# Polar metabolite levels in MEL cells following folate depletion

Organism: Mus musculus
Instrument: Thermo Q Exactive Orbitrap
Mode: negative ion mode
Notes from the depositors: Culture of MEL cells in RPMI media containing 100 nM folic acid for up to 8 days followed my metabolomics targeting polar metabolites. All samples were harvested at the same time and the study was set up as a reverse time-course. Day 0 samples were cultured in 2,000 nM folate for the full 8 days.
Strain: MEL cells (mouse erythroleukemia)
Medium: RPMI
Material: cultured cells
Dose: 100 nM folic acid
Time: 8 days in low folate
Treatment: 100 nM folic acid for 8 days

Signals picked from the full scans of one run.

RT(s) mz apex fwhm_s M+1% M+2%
490 127.999 3.2e5 44 - -
490 191.029 1.0e5 30 - -
490 113.025 6.8e4 44 - -
490 134.047 6.4e4 12 - -
490 154.015 4.8e4 14 - -
490 242.115 4.2e4 12 - -
490 242.177 3.9e4 14 - -
490 156.067 3.8e4 30 - -
490 365.056 3.2e4 14 - -
490 129.039 3.1e4 21 - -
490 157.013 2.7e4 14 - -
492 133.015 5.0e5 14 - -
492 135.971 3.4e5 51 - -
492 96.978 2.6e5 23 - -
492 380.048 1.3e5 39 - -
492 94.993 1.0e5 23 - -
492 171.078 9.8e4 16 - -
492 207.034 8.5e4 55 - -
492 122.025 5.1e4 42 - -
492 166.997 4.8e4 21 - -
492 248.974 4.7e4 12 - -
492 517.213 3.9e4 51 - -
492 175.062 3.8e4 21 - -
492 371.049 3.3e4 9 - -
492 129.059 2.9e4 14 - -
492 340.205 2.8e4 9 - -
492 91.040 2.7e4 12 - -
494 164.039 2.2e5 14 - -
494 232.925 1.5e5 16 - -
494 336.328 1.1e5 74 - -
494 173.082 9.9e4 14 - -
494 154.948 8.6e4 39 - -
494 363.022 8.1e4 23 - -
494 170.053 7.9e4 12 - -
494 216.033 7.8e4 48 - -
494 173.958 7.5e4 44 - -
494 426.072 7.2e4 14 - -
494 234.043 4.8e4 21 - -
494 112.936 4.6e4 46 - -
494 126.020 4.1e4 9 - -
494 131.072 3.8e4 28 - -
494 281.016 2.6e4 9 - -
497 76.970 3.7e5 83 - -
497 103.999 2.7e5 18 - -
497 366.041 1.2e5 30 - -
497 245.115 1.1e5 18 - -
497 243.063 1.1e5 14 - -
497 127.004 7.8e4 37 - -
497 143.035 6.6e4 14 - -
497 120.973 6.2e4 46 - -
497 164.981 5.5e4 23 - -
497 419.069 4.8e4 55 - -
497 369.009 4.6e4 30 - -
497 173.046 4.3e4 30 - -
497 235.027 4.2e4 16 - -
497 128.972 3.5e4 9 - -
497 243.028 3.0e4 12 - -
499 277.105 4.3e5 14 - -
499 90.972 3.7e5 76 - -
499 321.047 3.3e5 71 - -
499 325.042 2.6e5 18 - -
499 172.002 2.3e5 25 - -
499 385.053 1.3e5 71 - -
499 129.025 9.3e4 16 - -
499 129.015 9.0e4 12 - -
499 382.036 8.4e4 74 - -
499 140.966 6.3e4 55 - -
499 204.016 5.9e4 14 - -
499 258.922 5.7e4 46 - -
499 407.064 4.9e4 14 - -
499 250.987 4.9e4 37 - -
499 128.981 2.7e4 9 - -
501 257.042 2.9e5 14 - -
501 195.051 1.4e5 14 - -
501 258.026 1.4e5 21 - -
501 74.994 1.2e5 62 - -
501 399.043 1.1e5 21 - -
501 160.026 1.1e5 51 - -
501 402.062 1.0e5 69 - -
501 379.017 9.8e4 44 - -
501 190.008 7.4e4 51 - -
501 129.016 5.8e4 9 - -
501 353.038 4.9e4 14 - -
501 112.041 4.1e4 9 - -
501 410.047 3.6e4 14 - -
504 96.970 5.0e5 67 - -
504 403.030 4.7e5 12 - -
504 305.046 2.3e5 23 - -
504 267.026 1.5e5 12 - -
504 170.994 1.5e5 21 - -
504 128.983 1.5e5 21 - -
504 449.070 1.4e5 12 - -
504 664.121 1.3e5 12 - -
504 125.900 1.3e5 14 - -
504 232.984 1.2e5 12 - -
504 437.072 1.0e5 12 - -
504 205.000 9.0e4 21 - -
504 401.014 8.8e4 9 - -
504 274.021 8.6e4 28 - -
504 406.045 8.5e4 78 - -
504 96.985 7.9e4 65 - -
504 408.048 7.2e4 14 - -
504 373.024 6.9e4 16 - -
504 244.999 5.8e4 9 - -
504 284.268 4.9e4 9 - -
504 205.037 3.6e4 9 - -
506 365.055 5.0e5 12 - -
506 363.039 2.0e5 16 - -
506 116.983 1.7e5 32 - -
506 337.059 1.3e5 9 - -
506 181.072 1.0e5 14 - -
506 269.015 8.3e4 9 - -
506 381.051 6.9e4 16 - -
506 333.064 5.9e4 12 - -
506 362.043 5.6e4 9 - -
506 118.999 5.5e4 12 - -
508 334.048 5.0e5 14 - -
508 353.054 4.6e5 14 - -
508 357.069 4.2e5 16 - -
508 308.068 3.0e5 9 - -
508 572.083 2.4e5 16 - -
508 157.012 2.1e5 12 - -
508 306.052 1.5e5 9 - -
508 285.537 1.1e5 12 - -
508 201.052 7.2e4 16 - -
508 356.057 7.2e4 14 - -
508 349.040 7.0e4 12 - -
511 352.071 3.5e5 12 - -
511 199.002 2.7e5 16 - -
511 309.047 2.3e5 12 - -
511 239.004 2.3e5 21 - -
511 192.989 1.8e5 9 - -
511 352.058 1.4e5 9 - -
511 444.083 1.1e5 14 - -
511 162.023 9.9e4 9 - -
511 334.993 7.8e4 9 - -
511 161.027 6.5e4 9 - -
511 362.055 6.3e4 12 - -
511 380.066 5.9e4 12 - -
511 127.975 5.5e4 9 - -
511 179.057 4.6e4 9 - -
513 195.811 4.8e5 14 - -
513 199.806 2.5e5 14 - -
513 156.968 1.2e5 9 - -
513 166.976 1.1e5 11 - -
513 326.074 9.7e4 12 - -
513 118.952 8.8e4 9 - -
515 134.895 3.4e5 34 - -
515 136.863 2.8e5 23 - -
515 74.962 1.8e5 16 - -
515 127.015 1.2e5 9 - -
515 108.938 1.2e5 14 - -
518 172.831 4.2e5 18 - -
518 320.093 3.3e5 11 - -
518 330.920 3.2e5 14 - -
518 226.884 2.2e5 16 - -
518 152.884 1.8e5 11 - -
518 348.088 1.7e5 9 - -
518 313.005 1.6e5 18 - -
518 288.032 1.6e5 16 - -
518 99.970 1.2e5 11 - -
520 145.008 4.7e5 9 - -
520 263.089 3.5e5 9 - -
520 252.942 2.3e5 14 - -
520 158.994 2.1e5 20 - -
520 226.906 1.8e5 14 - -
520 128.901 1.6e5 20 - -
520 293.998 1.4e5 11 - -
522 242.008 5.2e5 18 - -
522 168.837 4.8e5 18 - -
522 246.058 4.5e5 25 - -
522 146.867 4.3e5 16 - -
522 144.870 4.1e5 11 - -
522 244.005 2.9e5 14 - -
522 198.955 2.5e5 16 - -
522 112.923 2.1e5 20 - -
522 142.051 2.0e5 23 - -
522 96.967 1.8e5 14 - -
522 372.972 1.7e5 9 - -
522 74.940 1.7e5 14 - -
522 144.967 1.5e5 14 - -
522 150.887 1.4e5 11 - -
522 254.939 1.3e5 9 - -
524 283.031 4.6e5 11 - -
524 196.986 3.3e5 18 - -
524 97.973 3.1e5 20 - -
524 274.178 2.9e5 14 - -
524 129.039 2.7e5 20 - -
524 96.922 2.6e5 18 - -
524 110.926 2.6e5 18 - -
524 318.011 1.8e5 9 - -
524 110.899 1.7e5 23 - -
524 168.013 1.6e5 23 - -
524 174.829 1.5e5 16 - -
524 148.864 1.5e5 14 - -
524 100.971 1.3e5 11 - -
524 222.992 1.2e5 9 - -
524 158.083 1.0e5 11 - -
527 70.946 3.5e5 16 - -
527 145.022 2.7e5 9 - -
